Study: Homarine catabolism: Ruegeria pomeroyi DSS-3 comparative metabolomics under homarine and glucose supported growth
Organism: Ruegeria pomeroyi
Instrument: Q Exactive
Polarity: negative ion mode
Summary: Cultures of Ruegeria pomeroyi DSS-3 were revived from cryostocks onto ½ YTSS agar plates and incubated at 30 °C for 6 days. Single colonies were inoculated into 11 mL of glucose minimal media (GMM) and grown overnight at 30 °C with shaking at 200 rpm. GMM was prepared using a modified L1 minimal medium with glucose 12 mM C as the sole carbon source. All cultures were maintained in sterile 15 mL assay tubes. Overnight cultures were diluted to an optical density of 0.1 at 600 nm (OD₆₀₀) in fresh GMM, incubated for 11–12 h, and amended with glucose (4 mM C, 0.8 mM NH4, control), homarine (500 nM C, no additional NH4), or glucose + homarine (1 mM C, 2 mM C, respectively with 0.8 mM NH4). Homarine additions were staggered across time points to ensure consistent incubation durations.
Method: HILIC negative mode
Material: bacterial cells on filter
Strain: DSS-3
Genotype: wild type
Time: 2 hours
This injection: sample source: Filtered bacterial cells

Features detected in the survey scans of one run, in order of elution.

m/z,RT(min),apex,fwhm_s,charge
162.0413,24.00,6.4e4,15,-
119.0477,24.00,6.1e4,21,-
124.0393,24.01,2.2e5,9,-
214.0815,24.01,1.5e5,12,-
204.0886,24.01,1.3e5,59,-
95.0602,24.01,1.2e5,45,-
246.0996,24.01,1.2e5,49,-
166.0535,24.01,9.2e4,7,-
169.0723,24.01,7.1e4,7,-
81.0082,24.05,7.0e4,26,-
201.0776,24.06,2.2e5,88,-
190.0728,24.06,2.2e5,91,-
144.0194,24.06,1.2e5,40,-
158.0461,24.06,1.2e5,107,-
135.0554,24.08,3.2e5,100,-
124.0141,24.08,3.2e5,42,-
142.0612,24.08,1.6e5,39,-
188.0459,24.08,1.2e5,16,-
100.0221,24.08,1.2e5,7,-
237.0627,24.08,9.0e4,12,-
251.0785,24.08,8.4e4,11,-
225.0625,24.08,8.1e4,16,-
223.0468,24.08,7.9e4,9,-
155.0089,24.08,7.8e4,31,-
98.0428,24.08,7.6e4,17,-
246.0631,24.08,7.1e4,11,-
101.0232,24.09,3.4e5,41,-
90.0184,24.09,1.9e5,22,-
61.0087,24.09,9.2e4,9,-
103.0389,24.09,9.2e4,23,-
61.0161,24.09,9.2e4,8,-
107.0113,24.09,9.0e4,11,-
113.0232,24.09,8.4e4,15,-
94.9630,24.09,6.1e4,15,-
123.9552,24.09,5.8e4,9,-
267.0736,24.09,5.7e4,9,-
172.0508,24.11,1.6e5,70,-
120.9712,24.11,1.5e5,26,-
153.0490,24.11,1.0e5,39,-
169.0511,24.11,7.5e4,7,-
141.0406,24.11,6.1e4,11,-
121.0283,24.12,1.2e5,7,-
82.9597,24.12,7.4e4,12,-
141.0489,24.12,7.1e4,18,-
241.0841,24.12,6.0e4,13,-
165.0491,24.14,1.1e5,45,-
218.0680,24.15,2.0e5,76,-
216.0886,24.15,1.8e5,111,-
106.0161,24.15,1.5e5,16,-
231.0885,24.15,9.1e4,39,-
125.0458,24.15,8.9e4,24,-
151.0697,24.15,8.1e4,39,-
121.0590,24.15,6.2e4,10,-
217.0727,24.17,2.3e5,41,-
239.0785,24.17,1.1e5,8,-
164.0651,24.17,1.0e5,56,-
229.0728,24.17,1.0e5,5,-
121.0283,24.17,7.8e4,4,-
139.0333,24.17,7.6e4,23,-
64.0054,24.17,7.6e4,14,-
250.0945,24.17,7.3e4,31,-
258.0998,24.17,6.1e4,11,-
164.0569,24.18,9.0e4,21,-
78.9578,24.18,8.0e4,18,-
154.9589,24.18,7.7e4,20,-
196.0357,24.18,7.3e4,13,-
79.0164,24.18,6.8e4,7,-
168.9603,24.18,6.2e4,7,-
98.0429,24.20,1.1e5,15,-
194.0677,24.20,6.8e4,8,-
143.0704,24.20,6.0e4,9,-
110.0366,24.22,9.3e4,29,-
121.0032,24.23,2.0e5,31,-
61.0165,24.23,1.7e5,11,-
136.0394,24.23,7.1e4,33,-
122.0713,24.23,7.1e4,18,-
61.9981,24.25,1.1e5,12,-
193.0362,24.25,8.8e4,64,-
125.0539,24.25,8.6e4,46,-
156.9074,24.25,6.9e4,10,-
249.0631,24.25,5.5e4,4,-
178.0251,24.26,1.3e5,68,-
140.9645,24.26,1.2e5,29,-
208.0360,24.26,6.4e4,20,-
230.0681,24.28,1.7e5,70,-
236.0787,24.28,1.1e5,57,-
64.0181,24.28,8.4e4,30,-
215.0682,24.28,7.8e4,19,-
211.0832,24.28,6.3e4,7,-
275.0901,24.28,6.1e4,6,-
123.9094,24.28,4.6e4,7,-
67.0006,24.30,1.2e5,52,-
166.0535,24.30,9.1e4,21,-
151.0140,24.31,1.5e5,51,-
216.0523,24.31,8.5e4,35,-
156.0558,24.31,7.7e4,11,-
123.0382,24.33,3.0e5,48,-
190.0616,24.33,2.5e5,79,-
92.0130,24.33,2.2e5,43,-
172.0621,24.33,1.7e5,78,-
85.0282,24.33,1.7e5,44,-
108.0385,24.33,1.6e5,7,-
135.0666,24.33,1.5e5,92,-
119.0352,24.33,1.4e5,38,-
61.0360,24.33,1.3e5,46,-
146.0543,24.33,1.2e5,26,-
130.0499,24.33,1.1e5,29,-
229.0840,24.33,9.4e4,5,-
229.0728,24.33,8.8e4,31,-
192.0522,24.33,8.3e4,21,-
208.0835,24.33,8.1e4,5,-
174.0777,24.33,8.1e4,14,-
127.9979,24.33,7.9e4,23,-
158.0561,24.33,7.7e4,6,-
149.0824,24.33,6.7e4,7,-
123.9554,24.33,5.3e4,5,-
176.0570,24.34,1.6e5,67,-
145.0398,24.34,7.6e4,25,-
165.0297,24.36,2.2e5,55,-
134.0713,24.36,1.9e5,43,-
165.0773,24.36,1.5e5,105,-
181.0611,24.36,1.1e5,63,-
162.0412,24.36,8.4e4,12,-
111.0269,24.36,5.4e4,7,-
121.0284,24.38,1.7e5,17,-
106.0160,24.38,1.2e5,10,-
176.0822,24.38,1.2e5,8,-
117.0447,24.38,1.1e5,82,-
174.0412,24.38,1.0e5,29,-
265.0577,24.38,7.8e4,5,-
152.0819,24.38,7.8e4,5,-
211.0469,24.38,5.6e4,8,-
136.0142,24.39,2.8e5,66,-
165.0661,24.39,1.0e5,59,-
181.0247,24.39,7.1e4,8,-
140.0537,24.39,6.8e4,23,-
162.0494,24.39,5.9e4,20,-
82.9598,24.39,5.2e4,7,-
104.0242,24.41,3.1e5,62,-
102.0548,24.41,1.7e5,54,-
125.0709,24.41,1.1e5,89,-
203.0933,24.41,1.1e5,28,-
79.0164,24.41,9.7e4,10,-
101.9819,24.41,8.6e4,8,-
194.0678,24.41,7.4e4,7,-
294.0845,24.41,7.4e4,9,-
116.9274,24.41,7.0e4,31,-
82.0479,24.41,6.9e4,10,-
177.0492,24.41,5.6e4,8,-
215.0570,24.42,1.2e5,76,-
224.0674,24.42,9.9e4,60,-
127.0390,24.42,9.7e4,6,-
214.0817,24.42,8.0e4,11,-
275.0901,24.42,7.2e4,7,-
207.0519,24.44,1.9e5,53,-
221.0677,24.45,2.4e5,69,-
99.0269,24.45,2.3e5,44,-
163.0505,24.45,1.8e5,61,-
220.0836,24.45,1.5e5,72,-
163.0253,24.45,1.1e5,82,-
139.0615,24.45,1.1e5,73,-
151.0333,24.45,9.1e4,34,-
66.0337,24.45,7.7e4,6,-
171.1382,24.45,7.2e4,5,-
210.0517,24.47,1.4e5,15,-
136.0394,24.47,8.5e4,20,-
324.0953,24.48,7.2e4,8,-
128.0537,24.48,6.9e4,6,-
147.0554,24.50,1.2e5,58,-
206.0680,24.51,1.4e5,13,-
140.0536,24.51,8.3e4,15,-
122.0712,24.51,8.2e4,8,-
204.0773,24.51,7.1e4,9,-
69.0163,24.53,3.2e5,63,-
184.0720,24.53,1.6e5,49,-
80.0130,24.53,1.6e5,30,-
185.0562,24.53,1.1e5,29,-
200.0670,24.53,1.1e5,38,-
61.0141,24.53,9.2e4,8,-
63.9612,24.53,8.3e4,35,-
228.0697,24.53,8.1e4,9,-
267.0736,24.53,6.8e4,14,-
134.0544,24.53,5.0e4,8,-
79.0289,24.55,2.9e5,73,-
180.0771,24.55,2.5e5,56,-
132.0292,24.55,1.9e5,9,-
140.0343,24.55,1.8e5,70,-
96.0317,24.55,1.8e5,68,-
153.0409,24.55,1.7e5,57,-
117.0294,24.55,1.6e5,41,-
93.0275,24.55,1.6e5,37,-
199.0620,24.55,1.2e5,99,-
108.0079,24.55,1.1e5,28,-
126.0662,24.55,1.1e5,32,-
173.0560,24.55,1.0e5,58,-
216.0523,24.55,1.0e5,8,-
227.0782,24.55,1.0e5,12,-
226.0475,24.55,9.7e4,37,-
64.0054,24.55,9.1e4,24,-
107.0369,24.55,8.5e4,24,-
249.0628,24.55,7.9e4,18,-
258.0997,24.55,6.6e4,8,-
123.0301,24.56,2.2e5,22,-
112.0504,24.56,2.2e5,61,-
166.0250,24.56,2.1e5,11,-
158.0351,24.56,2.1e5,61,-
174.0665,24.56,2.0e5,104,-
208.0723,24.56,1.4e5,62,-
219.0520,24.56,1.4e5,48,-
228.0888,24.56,1.3e5,10,-
195.0881,24.56,9.9e4,65,-
192.0521,24.56,9.4e4,19,-
226.0731,24.56,8.2e4,11,-
278.0895,24.56,7.8e4,19,-
176.0822,24.56,7.6e4,27,-
157.0115,24.56,7.2e4,11,-
328.9253,24.56,7.2e4,10,-
211.0469,24.56,7.2e4,8,-
120.0315,24.56,6.9e4,23,-
188.9537,24.56,6.0e4,15,-
164.9386,24.56,5.9e4,6,-
192.0772,24.58,1.7e5,9,-
147.0190,24.58,1.3e5,60,-
129.0546,24.58,1.2e5,65,-
61.9881,24.58,1.1e5,8,-
140.0092,24.58,7.8e4,6,-
224.0785,24.58,6.0e4,14,-
203.0569,24.59,2.9e5,83,-
129.0910,24.59,1.5e5,31,-
115.0025,24.59,1.2e5,39,-
248.0789,24.59,1.1e5,60,-
115.0290,24.59,1.1e5,28,-
71.0239,24.59,1.0e5,76,-
122.0430,24.61,1.3e5,75,-
283.0686,24.61,9.9e4,18,-
85.9983,24.61,8.4e4,42,-
305.1005,24.61,6.7e4,7,-
101.0061,24.61,5.8e4,10,-
128.0091,24.62,1.5e5,46,-
93.0446,24.62,1.2e5,85,-
239.0784,24.62,1.1e5,40,-
184.0621,24.62,8.5e4,20,-
125.0538,24.62,7.5e4,7,-
156.0406,24.64,3.2e5,69,-
181.0724,24.64,1.9e5,55,-
233.0678,24.64,1.2e5,53,-
61.0086,24.64,1.1e5,22,-
152.0344,24.64,8.0e4,35,-
162.0494,24.64,6.5e4,10,-
109.0032,24.65,3.1e5,34,-
108.0555,24.65,2.7e5,80,-
117.0197,24.65,2.6e5,24,-
188.0571,24.65,2.1e5,88,-
235.0835,24.65,1.8e5,15,-
141.0659,24.65,1.8e5,60,-
109.0144,24.65,1.6e5,30,-
197.0675,24.65,1.4e5,30,-
142.0401,24.65,1.4e5,74,-
66.0166,24.65,1.3e5,52,-
70.0286,24.65,1.1e5,40,-
156.0294,24.65,1.1e5,38,-
143.0353,24.65,1.1e5,21,-
126.0550,24.65,8.9e4,10,-
264.0739,24.65,8.8e4,8,-
149.0823,24.65,8.0e4,13,-
152.0536,24.65,7.0e4,7,-
205.0362,24.65,6.5e4,7,-
230.1045,24.65,6.5e4,5,-
169.0441,24.65,6.4e4,8,-
128.0455,24.67,1.8e5,56,-
112.0266,24.67,1.2e5,52,-
228.0696,24.67,8.3e4,15,-
103.0289,24.67,7.9e4,75,-
61.0144,24.67,6.7e4,5,-
112.0222,24.68,1.2e5,25,-
146.0543,24.68,7.2e4,19,-
222.0517,24.68,6.8e4,18,-
82.9597,24.68,6.4e4,10,-
115.0389,24.70,2.1e5,19,-
121.0283,24.70,1.3e5,6,-
132.9834,24.70,6.1e4,8,-
207.0883,24.71,1.7e5,93,-
90.0184,24.73,2.4e5,19,-
169.0610,24.73,2.0e5,49,-
99.0076,24.73,1.8e5,44,-
81.0082,24.73,1.2e5,45,-
176.0651,24.73,1.1e5,28,-
141.0490,24.73,1.1e5,27,-
100.0222,24.73,1.0e5,23,-
203.0933,24.73,9.9e4,27,-
94.0116,24.73,9.6e4,27,-
124.0223,24.73,8.8e4,29,-
161.0824,24.73,8.8e4,23,-
216.0522,24.73,7.2e4,7,-
229.0839,24.73,6.7e4,7,-
82.0479,24.73,6.6e4,12,-
276.0739,24.73,6.5e4,6,-
142.0330,24.73,6.0e4,5,-
154.0500,24.73,5.7e4,8,-
196.0722,24.74,2.1e5,60,-
145.0245,24.74,1.2e5,51,-
226.8170,24.74,8.9e4,35,-
262.0946,24.74,8.3e4,35,-
140.9646,24.74,7.6e4,6,-
116.9274,24.74,6.8e4,18,-
103.0388,24.76,8.3e4,10,-
151.0697,24.76,7.3e4,19,-
111.0077,24.76,6.9e4,5,-
121.0144,24.76,5.8e4,5,-
132.0193,24.78,3.1e5,76,-
137.0540,24.78,2.6e5,74,-
123.0382,24.78,2.2e5,15,-
244.0839,24.78,1.6e5,22,-
83.0319,24.78,1.3e5,66,-
184.0357,24.78,1.2e5,57,-
77.0133,24.78,1.2e5,72,-
61.0090,24.78,1.1e5,30,-
164.0568,24.78,1.0e5,8,-
119.0603,24.78,9.7e4,14,-
161.0348,24.78,9.4e4,59,-
68.0242,24.78,8.4e4,5,-
198.0515,24.79,2.1e5,46,-
189.0412,24.79,2.1e5,69,-
195.0518,24.79,2.1e5,51,-
196.0358,24.79,1.2e5,23,-
167.0647,24.79,9.9e4,19,-
64.0181,24.79,9.2e4,23,-
194.0678,24.79,7.5e4,14,-
198.0779,24.79,7.4e4,10,-
96.0207,24.79,5.5e4,9,-
151.0616,24.81,2.8e5,87,-
96.0272,24.81,1.9e5,44,-
153.0660,24.81,1.7e5,51,-
88.0392,24.81,1.6e5,33,-
108.0443,24.81,1.5e5,42,-
200.0573,24.81,1.5e5,100,-
114.0378,24.81,1.1e5,63,-
155.0565,24.81,8.5e4,11,-
201.0412,24.81,7.4e4,17,-
214.0786,24.81,5.5e4,8,-
147.0303,24.82,2.8e5,55,-
159.0402,24.82,1.9e5,17,-
114.0297,24.82,1.4e5,46,-
61.0029,24.82,1.1e5,10,-
125.0539,24.82,8.6e4,7,-
162.0412,24.82,7.3e4,9,-
96.0191,24.84,2.9e5,57,-
209.0676,24.84,2.4e5,74,-
191.0933,24.84,1.4e5,8,-
181.0360,24.84,1.2e5,44,-
61.0360,24.84,1.2e5,11,-
306.0847,24.84,7.8e4,10,-
61.0145,24.84,7.7e4,10,-
125.0458,24.84,7.6e4,20,-
115.0218,24.84,7.4e4,6,-
188.9538,24.84,6.3e4,8,-
117.0180,24.85,2.6e5,29,-
204.0522,24.85,1.1e5,73,-
107.0369,24.85,7.4e4,6,-
143.0704,24.85,6.3e4,8,-
61.0163,24.87,1.2e5,8,-
156.0293,24.87,1.2e5,6,-
220.0724,24.87,7.7e4,18,-
205.0362,24.87,6.0e4,9,-
144.0292,24.88,2.6e5,61,-
123.0300,24.88,2.4e5,19,-
179.0455,24.88,1.5e5,23,-
84.9895,24.88,1.1e5,72,-
262.0944,24.88,9.0e4,6,-
226.0730,24.88,8.5e4,14,-
222.0631,24.88,7.1e4,6,-
249.0627,24.88,6.9e4,8,-
114.0549,24.88,6.8e4,10,-
162.0494,24.88,6.6e4,8,-
171.0404,24.90,1.9e5,48,-
183.0404,24.90,1.9e5,28,-
192.0408,24.90,1.8e5,61,-
174.0301,24.90,1.3e5,61,-
183.0517,24.90,1.1e5,52,-
178.0728,24.90,9.1e4,15,-
140.0537,24.90,6.8e4,8,-
101.0062,24.90,5.3e4,8,-
115.0501,24.91,3.3e5,53,-
167.0566,24.91,2.2e5,79,-
123.0076,24.91,6.5e4,8,-
89.0232,24.93,2.0e5,57,-
109.0225,24.93,1.2e5,4,-
140.9646,24.93,9.0e4,6,-
161.0348,24.93,8.5e4,6,-
124.0141,24.95,3.2e5,32,-
154.0249,24.95,3.0e5,65,-
112.0141,24.95,2.8e5,48,-
160.0620,24.95,1.3e5,19,-
151.0252,24.95,1.3e5,61,-
225.0625,24.95,1.1e5,42,-
100.0221,24.95,9.3e4,5,-
146.0456,24.95,8.3e4,42,-
136.0393,24.95,7.3e4,8,-
